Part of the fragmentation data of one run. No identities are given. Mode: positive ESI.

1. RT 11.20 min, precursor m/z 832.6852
410.931: 128, 430.123: 159, 444.067: 150, 446.061: 127, 447.090: 295
447.234: 144, 448.225: 234, 449.123: 207, 450.081: 209, 515.138: 132
634.051: 136, 644.590: 121, 669.098: 152, 673.252: 175, 690.111: 216
724.206: 365, 724.744: 140, 725.232: 444, 726.171: 136, 727.216: 146
750.268: 217, 751.387: 157, 752.337: 193, 771.008: 149, 778.154: 141
786.052: 139, 794.275: 237, 795.200: 193, 796.274: 449, 797.224: 472
812.255: 1000, 813.162: 560, 814.290: 875, 815.251: 271, 830.377: 213
830.530: 118

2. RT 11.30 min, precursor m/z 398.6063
198.021: 21, 199.047: 65, 200.044: 57, 201.018: 83, 230.044: 481
231.058: 80, 240.021: 23, 242.032: 76, 244.101: 31, 258.106: 208
259.047: 51, 272.159: 63, 284.021: 50, 286.118: 49, 296.054: 26
310.052: 31, 314.128: 128, 315.062: 25, 320.155: 30, 380.184: 1000
381.155: 223, 382.133: 49

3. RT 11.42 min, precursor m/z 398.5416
171.047: 22, 200.016: 77, 201.045: 47, 226.039: 21, 230.044: 383
231.022: 64, 240.066: 20, 241.030: 22, 242.088: 66, 244.051: 25
258.073: 219, 259.037: 68, 272.114: 86, 284.085: 37, 310.111: 60
314.092: 72, 342.148: 21, 349.079: 27, 380.173: 1000, 381.186: 190
382.175: 48

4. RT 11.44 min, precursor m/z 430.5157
147.017: 28, 260.914: 28, 292.141: 39, 310.182: 33, 311.282: 1000
312.299: 280, 314.991: 31, 316.128: 21, 324.029: 56, 338.210: 21
353.160: 38, 356.116: 20, 357.214: 20, 393.202: 64, 394.392: 70
398.245: 54, 400.116: 20, 401.022: 22, 405.840: 27, 411.287: 812
412.338: 384, 413.195: 152, 413.378: 50, 414.192: 26, 420.222: 29

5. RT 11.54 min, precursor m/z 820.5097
662.106: 22, 680.166: 34, 714.173: 60, 715.205: 44, 782.306: 49
782.437: 23, 783.344: 35, 784.295: 966, 785.261: 562, 800.332: 181
801.392: 90, 802.260: 1000, 802.693: 31, 803.248: 442

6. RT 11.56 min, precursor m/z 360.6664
170.865: 29, 205.021: 33, 214.959: 54, 223.990: 24, 225.028: 48
247.022: 21, 249.053: 32, 264.990: 55, 268.273: 1000, 269.258: 115
271.959: 37, 273.178: 30, 276.990: 28, 278.153: 95, 301.241: 21
305.303: 98, 314.996: 22, 315.202: 45, 336.853: 64, 338.959: 49
339.867: 32, 341.229: 207, 342.397: 47, 344.209: 46, 347.053: 42
354.178: 84

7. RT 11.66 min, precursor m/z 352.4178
188.056: 36, 200.013: 1000, 201.011: 119, 214.068: 184, 215.049: 29
226.083: 22, 228.072: 81, 270.089: 26, 282.043: 77

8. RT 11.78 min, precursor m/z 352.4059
187.997: 23, 200.011: 1000, 201.044: 102, 214.055: 121, 225.997: 36
228.079: 54, 256.091: 21, 270.084: 34, 282.092: 119, 292.253: 38

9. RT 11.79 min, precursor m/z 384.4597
216.013: 395, 217.031: 78, 230.041: 48, 244.055: 140, 245.078: 25
258.055: 99, 259.023: 25, 270.112: 25, 272.064: 32, 282.135: 27
296.057: 62, 300.103: 46, 350.167: 31, 352.183: 1000, 353.172: 250
366.136: 856, 367.163: 191, 368.177: 40

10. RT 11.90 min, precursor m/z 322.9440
100.101: 1000, 101.049: 35, 102.080: 29, 107.128: 41, 111.977: 21
121.142: 38, 125.129: 183, 135.090: 133, 168.049: 28, 175.116: 21
177.148: 48, 194.105: 24, 195.022: 34, 204.943: 35, 205.178: 55
213.085: 26, 222.967: 80, 223.149: 89, 224.073: 21, 266.209: 33
277.084: 29, 278.253: 21, 291.048: 36, 303.150: 45, 304.195: 24
306.178: 26

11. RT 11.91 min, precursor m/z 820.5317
662.044: 27, 680.124: 25, 714.203: 95, 715.193: 45, 782.310: 77
783.364: 31, 784.260: 1000, 785.212: 502, 792.251: 24, 800.332: 138
801.293: 108, 802.284: 930, 803.259: 576, 804.258: 52

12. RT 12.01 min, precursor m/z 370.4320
145.177: 38, 163.127: 37, 173.043: 40, 190.015: 290, 191.067: 55
202.053: 32, 216.083: 82, 217.058: 27, 229.990: 34, 234.046: 125
244.110: 31, 246.109: 22, 258.137: 51, 268.060: 175, 269.078: 48
270.122: 92, 271.232: 20, 282.111: 102, 284.169: 30, 335.142: 25
342.209: 53, 343.240: 24, 352.168: 1000, 353.170: 288

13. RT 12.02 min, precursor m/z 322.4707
100.077: 1000, 101.043: 49, 114.071: 22, 123.116: 25, 125.103: 166
126.069: 39, 133.053: 20, 135.060: 89, 139.098: 42, 149.029: 56
150.049: 41, 153.084: 31, 157.087: 39, 164.147: 34, 179.209: 24
205.087: 79, 222.149: 21, 222.919: 76, 241.210: 20, 282.084: 21
305.305: 49, 319.084: 21

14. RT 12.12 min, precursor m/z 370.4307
145.037: 21, 163.111: 35, 190.034: 217, 200.024: 24, 202.013: 27
216.085: 75, 230.115: 54, 234.001: 154, 234.959: 21, 244.134: 25
246.064: 33, 268.093: 177, 269.141: 22, 270.093: 66, 282.130: 143
283.044: 24, 284.123: 24, 296.088: 35, 342.203: 35, 350.138: 60
351.213: 29, 352.169: 1000, 353.169: 191

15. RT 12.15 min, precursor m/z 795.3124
336.147: 46, 424.055: 146, 426.058: 50, 494.451: 43, 513.433: 94
514.269: 43, 604.140: 55, 669.248: 225, 670.319: 56, 682.150: 40
682.575: 46, 687.227: 88, 703.303: 41, 709.584: 62, 710.234: 44
710.987: 41, 713.298: 41, 718.116: 71, 735.253: 63, 736.208: 45
745.303: 47, 746.287: 43, 753.272: 48, 755.391: 69, 757.274: 214
758.262: 104, 758.464: 71, 759.289: 65, 760.238: 61, 761.339: 56
763.267: 47, 766.099: 42, 775.309: 1000, 776.323: 429, 777.246: 202
793.437: 157

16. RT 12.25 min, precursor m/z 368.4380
188.051: 68, 200.051: 198, 201.068: 36, 214.045: 113, 228.071: 58
229.065: 21, 231.999: 356, 233.045: 37, 242.131: 44, 244.058: 21
256.046: 41, 266.079: 112, 268.062: 48, 280.089: 146, 281.104: 21
340.196: 39, 350.175: 1000, 351.147: 221

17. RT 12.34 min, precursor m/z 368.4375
188.021: 76, 200.039: 161, 201.031: 25, 214.014: 147, 215.052: 25
228.055: 94, 232.010: 377, 233.014: 34, 242.018: 62, 244.070: 21
255.934: 26, 266.108: 145, 267.080: 29, 268.091: 68, 270.111: 42
280.039: 146, 280.973: 29, 340.153: 34, 350.171: 1000, 351.163: 309

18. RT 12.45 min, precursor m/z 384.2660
204.019: 27, 216.003: 436, 217.024: 52, 230.041: 61, 244.066: 159
245.071: 41, 258.081: 141, 259.131: 25, 270.092: 35, 272.075: 57
282.092: 47, 296.102: 55, 297.129: 22, 300.044: 67, 364.236: 25
365.202: 27, 366.145: 1000, 367.168: 193

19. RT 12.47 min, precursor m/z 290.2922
106.066: 842, 107.078: 735, 110.143: 328, 123.104: 338, 132.116: 279
135.991: 311, 138.177: 1000, 147.069: 514, 149.988: 368, 152.168: 524
164.084: 354, 178.029: 458, 191.128: 343, 192.067: 513, 192.993: 635
202.147: 338, 229.053: 311, 233.102: 1000, 234.209: 405, 247.834: 289
261.240: 428, 271.155: 442

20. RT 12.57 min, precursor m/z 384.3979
216.027: 372, 217.046: 53, 230.055: 54, 244.055: 125, 245.018: 45
258.067: 140, 270.063: 26, 272.065: 58, 282.060: 37, 296.106: 39
300.082: 74, 365.323: 29, 366.129: 1000, 367.118: 200, 368.150: 23

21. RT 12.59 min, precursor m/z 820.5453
402.006: 30, 662.100: 40, 663.200: 26, 680.155: 47, 714.165: 50
719.317: 33, 734.245: 29, 782.306: 67, 783.285: 54, 784.230: 860
785.253: 565, 800.320: 134, 801.154: 44, 801.390: 48, 802.269: 1000
802.805: 20, 803.270: 480, 804.200: 44

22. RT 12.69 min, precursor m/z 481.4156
169.028: 73, 177.036: 105, 283.124: 432, 292.295: 82, 310.146: 66
314.170: 73, 322.268: 312, 355.163: 1000, 356.115: 112, 357.239: 70
407.168: 68, 409.045: 68, 417.167: 213, 418.163: 97, 419.176: 127
420.142: 83, 421.196: 112, 422.062: 127, 433.186: 69, 435.281: 979
436.387: 301, 437.035: 106, 437.275: 73, 439.117: 151, 440.117: 187
441.010: 73, 443.123: 73, 449.315: 84, 458.298: 92, 461.243: 277
462.098: 228, 462.394: 127, 463.265: 162, 464.263: 210, 464.713: 74
465.256: 154

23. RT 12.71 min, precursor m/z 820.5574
660.115: 29, 662.164: 31, 714.146: 43, 782.238: 79, 783.358: 47
784.261: 950, 785.219: 447, 800.295: 151, 801.385: 85, 802.268: 1000
802.737: 21, 803.240: 562

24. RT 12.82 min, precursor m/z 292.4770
106.083: 119, 106.967: 237, 108.141: 33, 109.146: 266, 111.088: 280
120.843: 131, 121.120: 129, 123.078: 87, 124.051: 480, 125.021: 86
134.178: 155, 135.176: 232, 138.043: 629, 148.928: 244, 152.043: 579
153.084: 84, 163.084: 229, 166.085: 1000, 193.053: 272, 194.178: 111
205.209: 103, 211.929: 120, 222.096: 310, 233.272: 69, 235.162: 69
236.209: 94, 249.053: 159, 257.053: 145, 264.333: 49, 274.226: 162
275.145: 45

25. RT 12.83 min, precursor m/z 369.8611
133.178: 20, 150.866: 22, 188.000: 33, 200.062: 432, 201.038: 81
214.025: 72, 216.023: 168, 228.016: 40, 229.008: 23, 230.114: 27
232.028: 75, 234.016: 49, 238.116: 26, 244.019: 25, 246.065: 22
256.055: 26, 268.128: 49, 270.142: 31, 280.133: 21, 282.130: 30
284.139: 25, 285.170: 22, 296.104: 25, 312.125: 27, 320.014: 20
322.109: 28, 324.334: 22, 327.139: 26, 336.344: 40, 346.334: 25
350.154: 438, 351.090: 169, 352.169: 1000, 353.141: 175

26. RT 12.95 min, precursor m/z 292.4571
106.022: 207, 107.039: 533, 112.929: 172, 124.069: 1000, 125.904: 162
135.116: 467, 138.118: 690, 151.053: 189, 152.175: 263, 166.081: 360
194.106: 576, 195.178: 227, 219.084: 168, 245.995: 301, 249.178: 203
257.897: 200, 265.303: 470, 276.190: 224, 276.909: 155

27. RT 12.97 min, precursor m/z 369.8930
188.053: 48, 190.014: 71, 200.015: 283, 201.107: 48, 202.045: 52
214.065: 92, 214.950: 36, 216.049: 262, 216.978: 44, 228.105: 76
229.057: 27, 230.016: 38, 231.188: 27, 231.990: 101, 233.988: 62
242.030: 87, 246.129: 40, 252.229: 44, 253.919: 34, 258.075: 31
266.031: 28, 266.251: 46, 268.065: 85, 269.164: 28, 271.109: 32
280.151: 106, 281.055: 36, 283.127: 30, 284.102: 46, 286.045: 29
312.126: 28, 327.093: 61, 350.158: 1000, 351.191: 182, 352.157: 478
354.987: 339

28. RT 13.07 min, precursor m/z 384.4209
216.008: 385, 216.974: 65, 230.026: 71, 244.122: 116, 245.021: 30
258.072: 115, 270.077: 32, 272.083: 53, 296.075: 59, 300.077: 55
366.135: 1000, 367.138: 234

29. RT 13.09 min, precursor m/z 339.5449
129.076: 26, 135.151: 26, 141.053: 26, 143.026: 21, 149.120: 33
153.076: 25, 157.115: 42, 163.117: 47, 167.201: 35, 171.139: 39
181.169: 26, 185.112: 56, 191.210: 31, 195.147: 39, 199.163: 89
205.227: 38, 209.173: 33, 213.133: 55, 223.100: 38, 227.160: 67
228.120: 29, 241.158: 67, 251.255: 27, 255.227: 79, 269.189: 81
279.176: 25, 283.228: 51, 303.280: 328, 304.317: 83, 321.282: 1000
322.210: 181

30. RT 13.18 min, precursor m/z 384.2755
216.034: 450, 217.051: 46, 230.052: 104, 244.066: 166, 245.055: 30
258.069: 126, 272.104: 50, 282.065: 50, 296.094: 77, 300.091: 59
364.174: 36, 365.172: 28, 366.133: 1000, 367.119: 238

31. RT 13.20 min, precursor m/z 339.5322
123.022: 64, 151.053: 74, 158.964: 74, 177.055: 63, 181.147: 105
196.174: 61, 197.085: 76, 199.102: 157, 206.106: 119, 223.147: 65
226.053: 69, 234.178: 73, 241.114: 140, 242.178: 63, 248.991: 105
255.227: 168, 258.897: 70, 270.229: 88, 283.138: 164, 296.063: 110
303.302: 632, 304.251: 162, 317.084: 61, 320.243: 73, 321.278: 1000
322.213: 277, 323.803: 59, 332.334: 67, 333.679: 68

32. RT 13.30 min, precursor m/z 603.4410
247.242: 292, 261.178: 270, 263.112: 363, 286.898: 285, 319.245: 611
341.260: 568, 378.176: 242, 435.253: 343, 460.332: 245, 505.603: 286
517.401: 435, 519.398: 251, 527.334: 504, 529.285: 448, 539.001: 262
542.341: 352, 545.289: 305, 556.526: 266, 558.125: 314, 558.466: 478
562.250: 665, 563.123: 621, 567.318: 339, 570.136: 278, 579.269: 417
579.726: 394, 582.821: 260, 583.406: 387, 583.784: 335, 584.162: 511
585.036: 328, 585.266: 692, 586.288: 571, 586.486: 318, 592.682: 424
593.227: 1000

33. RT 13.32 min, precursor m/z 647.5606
189.083: 32, 235.011: 126, 273.014: 42, 291.075: 89, 329.123: 147
330.166: 58, 347.173: 192, 348.187: 23, 367.090: 33, 368.180: 28
385.153: 435, 386.171: 85, 403.256: 36, 404.212: 25, 423.151: 35
441.238: 1000, 442.244: 281, 479.167: 30, 493.338: 22, 535.271: 48
536.242: 43, 575.304: 31, 591.315: 499, 592.278: 179, 593.292: 64
611.334: 157, 612.350: 43, 613.372: 27, 627.396: 41, 628.358: 32
628.610: 21, 629.378: 60, 630.385: 69, 631.267: 22, 642.404: 27

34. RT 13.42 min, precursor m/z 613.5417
208.178: 122, 255.140: 195, 285.209: 93, 287.065: 294, 299.095: 98
309.070: 102, 313.199: 166, 314.271: 132, 329.197: 169, 331.136: 1000
343.024: 162, 359.316: 195, 425.175: 96, 436.959: 103, 439.928: 89
445.140: 111, 482.335: 142, 510.022: 109, 527.108: 177, 529.116: 193
539.207: 151, 545.584: 145, 550.361: 103, 553.218: 150, 557.088: 115
564.119: 141, 567.885: 117, 568.278: 97, 571.230: 201, 576.475: 108
591.954: 133, 594.342: 426, 595.098: 245, 595.437: 376, 596.131: 203
597.282: 270

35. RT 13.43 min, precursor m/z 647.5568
200.049: 28, 235.010: 90, 236.010: 28, 273.034: 26, 291.084: 105
292.071: 57, 311.179: 39, 329.174: 138, 347.145: 102, 348.056: 47
367.135: 23, 385.165: 359, 386.117: 75, 423.110: 45, 439.194: 26
441.226: 1000, 442.230: 328, 443.257: 50, 475.320: 23, 479.117: 27
481.559: 31, 535.277: 28, 536.241: 34, 591.289: 538, 592.252: 162
593.214: 24, 599.465: 25, 611.355: 49, 614.374: 25, 627.198: 25
628.194: 35, 629.052: 34, 629.420: 40, 629.816: 26, 630.306: 62
631.368: 24

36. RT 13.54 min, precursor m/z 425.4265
173.086: 119, 197.050: 295, 203.060: 96, 239.032: 159, 241.066: 101
253.092: 104, 255.173: 255, 257.125: 122, 265.066: 113, 267.143: 112
277.116: 91, 283.078: 169, 287.169: 95, 309.202: 91, 317.200: 126
317.963: 145, 319.090: 107, 322.285: 98, 327.024: 105, 339.095: 243
341.100: 206, 350.328: 99, 353.090: 173, 363.266: 93, 367.179: 129
379.328: 287, 380.216: 245, 381.215: 192, 383.148: 168, 397.260: 141
403.089: 147, 406.256: 670, 407.175: 1000, 408.245: 698, 409.159: 212
414.053: 209

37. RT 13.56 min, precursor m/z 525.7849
243.021: 90, 247.160: 69, 256.199: 126, 270.278: 955, 271.292: 204
283.241: 806, 284.286: 252, 297.265: 63, 327.222: 150, 381.678: 61
418.178: 62, 419.120: 65, 420.134: 70, 447.156: 106, 464.219: 91
465.015: 205, 466.157: 148, 482.914: 115, 501.055: 542, 501.471: 1000
501.854: 740, 502.383: 833, 503.035: 554, 503.400: 474, 503.935: 297
504.320: 327, 504.845: 220, 505.690: 75, 506.041: 62, 506.508: 160
507.102: 126, 507.316: 130, 507.823: 141, 508.322: 124, 509.236: 79
511.524: 63

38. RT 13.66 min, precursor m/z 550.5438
270.186: 28, 282.267: 103, 283.249: 27, 294.259: 1000, 295.236: 172
296.258: 22, 300.210: 158, 301.351: 38, 341.292: 26, 370.246: 271
370.725: 179, 371.260: 114, 371.804: 40, 514.473: 31, 532.383: 30

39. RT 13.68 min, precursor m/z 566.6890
249.043: 24, 254.086: 40, 267.017: 26, 341.314: 889, 342.322: 197
359.258: 41, 385.742: 85, 386.258: 52, 387.244: 1000, 387.722: 409
388.203: 443, 388.710: 167, 389.191: 73, 415.126: 36, 433.167: 51
442.094: 25, 489.158: 28, 507.178: 65, 509.225: 31, 510.156: 26

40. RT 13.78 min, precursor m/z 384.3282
204.059: 24, 216.018: 438, 217.027: 48, 230.032: 70, 244.041: 161
245.026: 29, 258.070: 110, 270.094: 34, 272.060: 72, 282.044: 38
296.068: 70, 300.063: 41, 366.151: 1000, 367.143: 183

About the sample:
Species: Fungi
Acquired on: amaZon X
Preparation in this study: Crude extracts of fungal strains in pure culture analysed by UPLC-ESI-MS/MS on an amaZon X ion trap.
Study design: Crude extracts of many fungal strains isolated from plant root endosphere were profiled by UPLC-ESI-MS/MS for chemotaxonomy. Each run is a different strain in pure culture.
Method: UPLC-ESI-MS/MS, amaZon X
Material: crude extract of pure fungal culture
Setting: root endosphere isolate
Data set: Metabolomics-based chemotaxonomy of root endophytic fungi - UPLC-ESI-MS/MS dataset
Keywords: Endophytes, Fungi
Accession: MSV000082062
